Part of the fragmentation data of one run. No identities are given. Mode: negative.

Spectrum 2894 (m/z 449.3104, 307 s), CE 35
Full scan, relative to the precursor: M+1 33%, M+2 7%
(158.121 585) | (193.109 711) | (244.114 674) | (246.883 999) | (272.228 578)

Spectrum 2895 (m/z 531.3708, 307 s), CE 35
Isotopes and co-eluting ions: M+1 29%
(174.955 999) | (245.068 698) | (299.986 700) | (413.151 719) | (463.766 739) | (466.090 672)

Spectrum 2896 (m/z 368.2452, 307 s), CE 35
(61.000 182) | (61.914 169) | (89.990 173) | (131.999 216) | (149.990 190) | (183.050 199) | (224.076 625) | (268.065 269) | (296.097 469) | (324.092 999)

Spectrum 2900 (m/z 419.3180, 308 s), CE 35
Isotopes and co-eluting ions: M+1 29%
(73.988 281) | (89.024 999) | (97.010 252) | (111.849 299) | (148.956 374) | (284.929 301) | (336.281 279) | (353.030 250) | (357.281 401)

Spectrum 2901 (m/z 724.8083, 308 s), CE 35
(99.946 507) | (112.986 999) | (248.900 907) | (249.984 625) | (296.893 573) | (316.888 773) | (482.452 525) | (677.272 667) | (678.607 677)

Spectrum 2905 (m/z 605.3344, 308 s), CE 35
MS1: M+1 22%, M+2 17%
(100.933 999) | (115.920 439) | (131.909 129) | (158.975 744) | (228.106 148) | (257.994 143) | (275.174 128)

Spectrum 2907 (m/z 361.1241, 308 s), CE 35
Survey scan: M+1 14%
(61.988 999) | (77.031 78) | (156.091 91) | (185.936 81)

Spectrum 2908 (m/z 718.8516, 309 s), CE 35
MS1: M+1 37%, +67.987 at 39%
(171.128 337) | (174.957 999) | (218.208 357) | (242.943 624) | (310.870 482) | (310.931 672) | (413.435 358)

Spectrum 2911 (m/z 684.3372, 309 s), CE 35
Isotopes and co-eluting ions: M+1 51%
(88.900 394) | (112.985 999) | (169.855 427) | (194.127 361) | (281.046 362) | (400.720 355) | (405.230 388) | (506.318 714) | (633.748 382) | (638.420 500)

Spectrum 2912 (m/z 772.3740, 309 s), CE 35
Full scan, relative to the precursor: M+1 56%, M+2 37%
(100.933 497) | (144.862 256) | (158.974 494) | (315.719 318) | (425.793 264) | (438.927 278) | (462.284 999) | (594.380 974) | (599.266 282) | (726.479 712)

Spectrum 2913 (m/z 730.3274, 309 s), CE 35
(100.934 394) | (158.976 587) | (171.135 246) | (317.388 258) | (402.032 250) | (462.288 999) | (552.339 860) | (594.385 754) | (652.030 255) | (684.439 877)

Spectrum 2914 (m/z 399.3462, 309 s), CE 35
(115.910 246) | (119.112 197) | (143.879 199) | (176.172 210) | (178.130 224) | (194.971 207) | (202.955 195) | (292.319 202) | (370.416 235) | (399.346 999)

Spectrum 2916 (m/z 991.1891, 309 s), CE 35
(115.920 999) | (173.923 669) | (192.858 646) | (248.952 826) | (267.300 887) | (393.401 836) | (475.506 795) | (521.063 902) | (694.641 763) | (971.261 901)

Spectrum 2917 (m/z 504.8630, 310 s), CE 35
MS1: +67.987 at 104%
(88.937 302) | (93.056 297) | (164.927 999) | (195.063 342) | (322.849 317) | (353.916 311) | (368.894 495) | (455.039 360) | (483.320 380)

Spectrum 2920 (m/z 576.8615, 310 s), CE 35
(122.148 175) | (161.182 180) | (174.955 747) | (179.907 176) | (293.211 210) | (304.841 203) | (304.913 999) | (399.358 189) | (479.943 200) | (568.252 209)

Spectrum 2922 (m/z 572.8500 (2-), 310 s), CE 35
(173.403 999) | (173.413 257) | (174.955 127) | (233.580 124) | (419.562 142) | (438.344 146) | (480.296 171) | (500.748 127) | (526.336 165) | (1075.042 137)

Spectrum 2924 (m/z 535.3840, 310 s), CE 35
(89.024 999) | (110.099 579) | (128.040 447) | (158.975 454) | (223.062 540) | (499.787 465)

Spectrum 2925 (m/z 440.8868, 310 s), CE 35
(107.897 273) | (119.982 220) | (146.960 407) | (174.955 999) | (268.854 243) | (272.842 262) | (304.913 821) | (350.790 271)

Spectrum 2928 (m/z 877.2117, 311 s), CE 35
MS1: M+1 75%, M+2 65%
(91.021 275) | (95.076 148) | (165.040 502) | (180.106 295) | (205.028 269) | (205.125 229) | (223.027 999) | (224.027 425) | (286.049 264) | (292.951 254)

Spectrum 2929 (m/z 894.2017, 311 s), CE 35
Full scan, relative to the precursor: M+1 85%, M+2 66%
(102.951 456) | (145.071 880) | (151.883 592) | (165.951 748) | (211.110 826) | (236.860 840) | (481.712 924) | (489.410 961) | (873.803 999)

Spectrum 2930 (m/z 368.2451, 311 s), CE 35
(70.062 225) | (70.989 150) | (123.015 153) | (130.118 151) | (199.044 221) | (224.076 474) | (230.046 162) | (296.097 443) | (324.092 999)

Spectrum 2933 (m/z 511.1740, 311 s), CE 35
(102.956 468) | (112.985 318) | (306.861 198) | (306.918 262) | (315.060 429) | (333.072 999) | (351.797 214) | (365.192 218) | (465.169 780) | (493.858 200)

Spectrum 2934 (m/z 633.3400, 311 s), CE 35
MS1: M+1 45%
(80.437 304) | (90.207 251) | (108.023 290) | (159.328 330) | (173.402 999) | (173.411 984) | (297.474 248) | (393.557 243) | (445.838 270) | (565.492 250)

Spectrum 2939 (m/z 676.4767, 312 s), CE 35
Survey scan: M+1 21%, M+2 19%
(130.903 216) | (136.819 238) | (218.159 213) | (255.946 210) | (283.059 216) | (299.300 217) | (618.658 229) | (630.472 999) | (647.811 276) | (676.467 295)

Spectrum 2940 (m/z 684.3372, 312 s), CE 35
(112.985 999) | (152.918 380) | (188.065 390) | (212.900 391) | (266.017 374) | (390.975 375) | (474.533 383) | (506.322 793) | (624.800 417) | (638.416 628)

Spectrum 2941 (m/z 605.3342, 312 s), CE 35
(80.044 240) | (90.031 221) | (100.933 999) | (115.920 310) | (132.997 274) | (158.974 623) | (346.709 237) | (427.249 264) | (505.128 230)

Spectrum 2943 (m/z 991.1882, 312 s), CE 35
(100.933 999) | (113.114 477) | (115.920 733) | (158.975 663) | (162.039 654) | (171.037 630) | (255.877 679) | (356.978 759) | (836.326 834) | (862.355 797)

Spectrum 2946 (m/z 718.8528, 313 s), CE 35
(103.068 468) | (143.836 330) | (172.785 391) | (174.956 999) | (196.876 389) | (237.988 424) | (378.918 582) | (408.839 418) | (672.365 477)

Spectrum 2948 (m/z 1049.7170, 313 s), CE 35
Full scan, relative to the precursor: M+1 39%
(381.120 566) | (486.261 646) | (498.267 702) | (498.422 549) | (506.079 554) | (598.294 629) | (844.196 553) | (915.658 999) | (959.696 747) | (1003.705 661)

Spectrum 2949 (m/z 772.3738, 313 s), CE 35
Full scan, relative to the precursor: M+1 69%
(100.933 701) | (115.920 357) | (120.038 224) | (128.168 252) | (138.923 231) | (158.974 604) | (299.122 329) | (306.893 322) | (594.380 999) | (726.478 447)

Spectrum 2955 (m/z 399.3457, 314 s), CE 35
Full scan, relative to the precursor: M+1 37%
(76.037 302) | (246.988 342) | (350.761 347) | (389.027 308) | (399.346 999)

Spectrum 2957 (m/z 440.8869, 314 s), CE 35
(146.960 376) | (174.955 999) | (304.913 664) | (392.457 252)

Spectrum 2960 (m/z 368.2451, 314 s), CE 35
(133.043 194) | (175.083 198) | (199.044 353) | (224.076 533) | (239.171 199) | (245.276 183) | (255.224 205) | (296.096 438) | (324.091 999)

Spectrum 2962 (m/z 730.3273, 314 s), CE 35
(100.934 604) | (158.975 394) | (352.414 231) | (460.878 216) | (462.288 801) | (486.072 243) | (503.082 229) | (552.339 999) | (594.386 863) | (684.436 939)

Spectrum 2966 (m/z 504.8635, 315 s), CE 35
(94.895 94) | (164.926 250) | (174.955 129) | (334.092 90) | (459.325 999)

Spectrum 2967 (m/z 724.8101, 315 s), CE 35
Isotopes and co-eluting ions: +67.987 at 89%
(83.986 672) | (248.900 771) | (282.027 865) | (288.272 697) | (384.875 999) | (452.859 939) | (462.842 789) | (652.748 809) | (670.786 768)

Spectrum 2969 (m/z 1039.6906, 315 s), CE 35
(113.020 407) | (113.883 345) | (145.960 513) | (162.994 465) | (476.360 577) | (592.307 560) | (692.902 639) | (761.294 613) | (915.659 849) | (959.689 999)

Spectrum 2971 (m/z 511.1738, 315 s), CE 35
(73.894 233) | (88.904 205) | (102.956 581) | (238.870 249) | (306.917 380) | (315.061 295) | (333.072 999) | (465.169 845)

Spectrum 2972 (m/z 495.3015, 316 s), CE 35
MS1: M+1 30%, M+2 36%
(80.100 185) | (91.078 168) | (150.833 171) | (160.807 170) | (169.963 189) | (459.325 999) | (474.429 182) | (495.303 245)

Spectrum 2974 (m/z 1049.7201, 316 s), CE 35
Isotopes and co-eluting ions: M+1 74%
(201.914 298) | (203.165 307) | (255.944 330) | (495.243 500) | (612.596 395) | (630.422 306) | (814.464 326) | (867.415 360) | (915.667 436) | (959.685 999)

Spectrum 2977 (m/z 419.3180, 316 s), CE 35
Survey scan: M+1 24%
(89.024 999) | (116.003 214) | (148.956 570) | (280.837 254) | (284.930 260) | (297.308 290) | (326.660 213) | (335.214 256) | (338.873 225) | (357.282 542)

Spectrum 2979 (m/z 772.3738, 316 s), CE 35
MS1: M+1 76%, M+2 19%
(98.871 174) | (100.933 635) | (115.920 527) | (158.975 818) | (222.747 307) | (249.840 334) | (401.414 296) | (462.285 817) | (594.382 999) | (726.476 547)

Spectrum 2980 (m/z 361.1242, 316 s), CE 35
(61.988 999) | (79.067 81) | (82.925 85) | (126.997 83) | (128.049 82) | (231.821 88)

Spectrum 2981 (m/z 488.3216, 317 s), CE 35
(101.126 820) | (114.880 809) | (116.025 962) | (167.977 877) | (327.661 819) | (334.117 784) | (375.433 882) | (421.364 999)

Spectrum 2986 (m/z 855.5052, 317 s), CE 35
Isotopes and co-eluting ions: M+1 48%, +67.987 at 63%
(111.971 284) | (112.985 999) | (151.092 328) | (184.224 348) | (188.180 393) | (509.297 460) | (586.582 493)

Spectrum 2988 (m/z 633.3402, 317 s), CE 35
(113.928 935) | (133.853 794) | (273.699 827) | (295.738 847) | (352.434 962) | (568.254 999)

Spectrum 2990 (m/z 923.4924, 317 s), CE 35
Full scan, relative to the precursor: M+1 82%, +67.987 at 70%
(112.985 818) | (115.013 493) | (120.963 497) | (177.900 596) | (192.055 640) | (200.066 635) | (226.127 637) | (476.388 765) | (693.947 999) | (847.259 813)

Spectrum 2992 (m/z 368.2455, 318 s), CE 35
(88.006 154) | (93.048 144) | (199.045 326) | (224.076 519) | (268.067 227) | (269.216 163) | (296.097 524) | (324.092 999)

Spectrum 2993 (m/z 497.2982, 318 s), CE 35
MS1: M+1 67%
(88.234 153) | (147.294 172) | (147.304 222) | (147.314 611) | (147.323 243) | (147.331 153) | (147.341 152) | (173.407 999) | (391.233 238) | (459.325 491)

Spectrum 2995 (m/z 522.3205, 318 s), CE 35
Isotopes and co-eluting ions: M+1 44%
(105.055 789) | (139.885 879) | (352.218 999) | (421.084 880) | (462.237 929) | (483.718 801)

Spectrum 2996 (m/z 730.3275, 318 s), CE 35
(100.934 310) | (369.296 226) | (422.425 258) | (462.288 894) | (484.884 190) | (552.340 711) | (579.141 184) | (594.386 504) | (684.436 999) | (699.482 192)

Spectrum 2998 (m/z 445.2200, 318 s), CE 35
(68.995 329) | (112.985 999) | (131.030 62) | (133.905 54) | (137.871 66) | (206.835 63) | (436.746 67)

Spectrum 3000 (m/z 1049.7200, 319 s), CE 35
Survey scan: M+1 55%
(119.035 376) | (132.122 423) | (143.097 394) | (178.895 455) | (209.120 464) | (264.838 496) | (497.681 504) | (586.118 491) | (959.687 999) | (1035.931 566)

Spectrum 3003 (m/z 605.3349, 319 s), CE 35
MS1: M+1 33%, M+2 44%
(81.922 163) | (95.073 165) | (100.933 999) | (112.985 173) | (115.920 498) | (127.883 177) | (158.975 862) | (199.821 172) | (317.691 157) | (372.927 168)

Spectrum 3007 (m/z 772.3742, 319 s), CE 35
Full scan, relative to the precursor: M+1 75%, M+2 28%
(100.933 436) | (138.149 172) | (158.975 470) | (284.247 209) | (345.677 255) | (410.955 237) | (419.172 282) | (462.284 584) | (594.380 999) | (726.478 606)

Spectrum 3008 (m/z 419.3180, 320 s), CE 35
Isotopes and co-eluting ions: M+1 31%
(89.024 999) | (148.956 380) | (193.088 247) | (204.045 252) | (216.944 271) | (224.869 248) | (284.931 356) | (327.712 252) | (357.282 432) | (375.273 394)

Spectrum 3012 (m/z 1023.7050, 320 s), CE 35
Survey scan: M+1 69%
(117.945 517) | (137.818 497) | (188.904 535) | (194.177 546) | (298.366 667) | (303.287 724) | (612.644 773) | (829.579 881) | (933.680 999) | (996.122 762)

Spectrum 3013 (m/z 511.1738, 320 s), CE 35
(102.956 461) | (112.985 317) | (186.868 174) | (225.267 195) | (238.931 319) | (306.918 226) | (315.062 250) | (333.071 999) | (374.326 188) | (465.169 622)

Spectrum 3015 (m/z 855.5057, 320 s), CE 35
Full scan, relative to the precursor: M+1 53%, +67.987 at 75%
(107.935 335) | (112.985 999) | (122.012 308) | (146.074 343) | (345.997 460) | (397.969 423) | (548.146 460) | (636.904 455) | (715.896 451) | (781.423 502)

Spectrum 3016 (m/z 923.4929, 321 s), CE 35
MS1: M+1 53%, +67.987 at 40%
(112.985 999) | (131.022 503) | (139.178 549) | (153.937 652) | (171.843 670) | (432.495 756) | (460.565 782) | (560.565 770) | (592.082 817) | (644.718 783)

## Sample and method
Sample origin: Homo sapiens
Acquired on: Obitrap ID-X Tribrid
Study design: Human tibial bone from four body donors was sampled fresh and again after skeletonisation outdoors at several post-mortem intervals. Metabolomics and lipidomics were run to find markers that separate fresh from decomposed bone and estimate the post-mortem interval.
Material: tibial bone
Method: HILIC, negative ESI, metabolomics
Decomposition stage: Skeletonised
Clinical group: deceased body donor
Time: 790 days post-mortem
Project: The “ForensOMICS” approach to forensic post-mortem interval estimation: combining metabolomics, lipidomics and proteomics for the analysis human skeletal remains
